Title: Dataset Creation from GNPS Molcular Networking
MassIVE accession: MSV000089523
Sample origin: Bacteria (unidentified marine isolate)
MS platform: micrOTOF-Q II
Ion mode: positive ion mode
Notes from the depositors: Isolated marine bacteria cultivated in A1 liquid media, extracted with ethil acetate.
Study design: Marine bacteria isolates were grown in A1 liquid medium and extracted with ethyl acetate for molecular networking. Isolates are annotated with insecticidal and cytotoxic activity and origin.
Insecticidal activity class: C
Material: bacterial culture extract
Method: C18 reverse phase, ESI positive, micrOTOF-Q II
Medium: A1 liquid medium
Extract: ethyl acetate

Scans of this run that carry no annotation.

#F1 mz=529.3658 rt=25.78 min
m/z	121.0562	130.0353	177.1045	221.1161	261.2114	265.1592	271.1351	279.1339	290.2157	291.2322	301.1294	306.1739	316.1778	327.1589	335.2668	336.2531	339.2918	356.0495	365.3844	384.3159	403.2311	403.3718	435.3604	475.3071	509.1031	510.4055	511.3369	527.2917
abundance	0.22	0.48	0.16	0.15	0.14	0.15	0.14	0.15	0.15	1.00	0.29	0.16	0.16	0.19	0.21	0.23	0.50	0.16	0.17	0.23	0.59	0.15	0.57	0.16	0.15	0.19	0.19	0.48

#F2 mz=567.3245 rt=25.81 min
m/z	102.0525	107.0435	137.1310	270.0320	271.1790	275.2471	283.1918	291.2285	293.1829	298.2604	301.1348	319.2163	322.2784	322.6518	333.2353	342.9262	366.2464	370.2220	389.3232	431.1956	454.3877	457.3043	460.9432	533.2191	553.4202	564.2156	565.3253	567.3266
abundance	0.01	0.01	0.01	0.01	0.01	0.01	0.01	0.01	0.01	0.01	0.01	0.01	0.01	0.01	0.01	0.01	0.01	0.01	0.01	0.01	0.01	0.01	0.01	0.01	0.01	0.01	0.04	1.00

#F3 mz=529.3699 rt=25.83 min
m/z	91.0539	98.9772	102.0509	105.0639	121.0602	130.0346	133.0846	273.1513	291.2356	292.2427	301.2699	302.2700	313.1762	315.1692	319.0246	327.2068	335.2530	339.2813	359.1938	370.2951	388.1649	398.2591	403.2334	405.2288	435.3546	459.2683	511.3015	527.3881
abundance	0.27	0.19	0.20	0.24	0.61	0.22	1.00	0.28	0.98	0.45	0.36	0.23	0.21	0.40	0.20	0.24	0.24	0.34	0.53	0.42	0.26	0.22	0.91	0.23	0.48	0.25	0.30	0.39

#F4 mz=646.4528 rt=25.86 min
m/z	117.0924	130.0459	251.7403	265.1568	265.7086	278.2808	288.1747	301.2213	309.1982	316.2055	317.6934	323.2219	327.2018	335.2563	341.1283	359.1169	369.7285	463.2897	482.4679	486.4652	546.8318	574.4185	614.3990	627.4622	629.4345	631.3985	632.4489	644.4611
abundance	0.55	0.26	0.27	0.51	0.24	0.30	0.23	0.23	0.38	0.29	0.25	0.35	1.00	0.53	0.25	0.39	0.27	0.24	0.24	0.28	0.37	0.27	0.29	0.42	0.24	0.35	0.27	0.82

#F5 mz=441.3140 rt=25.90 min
m/z	93.0677	104.0496	105.0637	107.0836	127.1515	132.1062	143.1159	162.0849	266.2502	284.2820	294.2521	301.1484	302.2119	312.2523	315.1839	329.3676	355.2279	364.2278	365.2679	368.2709	380.3672	381.3092	398.2628	405.3025	423.1341	423.3383	425.3479	439.2811
abundance	0.29	0.25	0.34	0.27	0.26	0.47	0.72	0.27	0.57	0.33	0.51	0.46	0.25	0.76	1.00	0.25	0.35	0.26	0.29	0.27	0.26	0.38	0.29	0.29	0.26	0.26	0.34	0.60

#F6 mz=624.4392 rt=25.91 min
m/z	117.0889	124.0747	130.0340	133.0805	283.1708	296.2038	309.2002	315.2950	316.2492	321.1417	321.2534	327.1893	328.0888	331.2119	343.1199	343.3029	349.2383	353.2072	371.2157	376.2333	393.2614	493.3154	529.2897	548.3470	610.5135	615.9384	621.3360	622.4059
abundance	0.61	0.40	0.40	0.54	0.41	0.48	0.65	0.43	0.41	0.45	0.50	0.60	0.55	0.47	0.65	0.43	0.48	0.58	0.75	0.41	0.42	0.47	0.50	0.41	0.50	0.68	0.44	1.00

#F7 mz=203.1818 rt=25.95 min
m/z	91.0532	92.0618	93.0653	94.8678	95.0749	96.0864	103.0455	104.0559	104.9450	105.0704	106.0780	106.9885	107.0817	108.0852	109.1025	110.1018	111.1069	115.0489	116.0479	117.0620	119.0878	120.0951	121.0986	131.0795	133.0934	147.1055	148.8175
abundance	0.21	0.14	0.08	0.02	0.41	0.05	0.24	0.11	0.02	1.00	0.10	0.04	0.57	0.11	0.25	0.20	0.08	0.17	0.10	0.04	0.48	0.10	0.09	0.04	0.21	0.11	0.02

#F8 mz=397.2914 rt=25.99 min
m/z	91.0473	98.0918	102.0682	105.0661	107.0455	121.0588	133.0951	170.0822	270.2729	271.1473	272.1639	281.2124	291.2863	292.2251	298.2388	299.2474	306.0618	312.1741	323.1719	323.8777	325.1196	327.2767	358.1379	363.3208	378.2614	379.2260	381.1673	395.2921
abundance	0.45	0.29	0.14	0.27	0.20	0.18	0.16	0.16	0.13	1.00	0.31	0.12	0.12	0.11	0.12	0.14	0.11	0.15	0.31	0.14	0.15	0.11	0.13	0.14	0.15	0.17	0.13	0.23

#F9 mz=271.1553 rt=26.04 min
m/z	91.0474	95.0789	97.0225	105.0651	107.0754	109.1197	121.0597	123.1099	137.1353	172.8497
abundance	0.43	0.84	0.17	0.69	0.60	0.52	1.00	0.50	0.72	0.41

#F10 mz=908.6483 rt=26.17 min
m/z	261.2146	301.2680	305.2323	316.2470	339.2350	340.1954	349.2604	359.1064	363.3255	371.0697	384.1454	391.2877	410.3067	418.3149	440.2781	441.3019	485.2947	494.2525	511.3761	514.3347	519.3123	534.2895	543.2026	563.2717	613.1555	663.5020	756.3585	757.5022
abundance	0.64	0.64	0.52	0.77	0.61	0.65	0.83	0.59	0.58	0.73	0.73	0.68	0.50	0.50	0.48	0.61	1.00	0.52	0.62	0.61	0.67	0.64	0.59	0.74	0.58	0.53	0.67	0.50

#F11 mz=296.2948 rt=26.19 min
m/z	91.0464	97.1090	104.9899	105.0715	121.0326	129.0785	136.9316	241.8602	254.2952	264.0395	265.1479	283.1771
abundance	0.44	0.49	0.23	0.48	1.00	0.29	0.32	0.24	0.43	0.28	0.35	0.34

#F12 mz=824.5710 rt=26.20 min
m/z	121.0597	147.0791	233.2000	235.7741	261.2247	262.2142	272.6974	303.2320	305.2642	306.2471	307.2661	353.2165	372.2549	372.7764	376.2438	423.3060	428.3101	430.2907	485.2984	486.1870	491.8771	762.9990	807.5312	808.5441	809.5421	810.5688	821.5566	824.5626
abundance	0.08	0.05	0.05	0.07	0.04	0.10	0.06	0.06	0.05	0.11	0.06	0.05	0.07	0.06	0.06	0.09	0.05	0.05	0.05	0.05	0.05	0.06	0.14	0.32	0.12	0.05	0.05	1.00
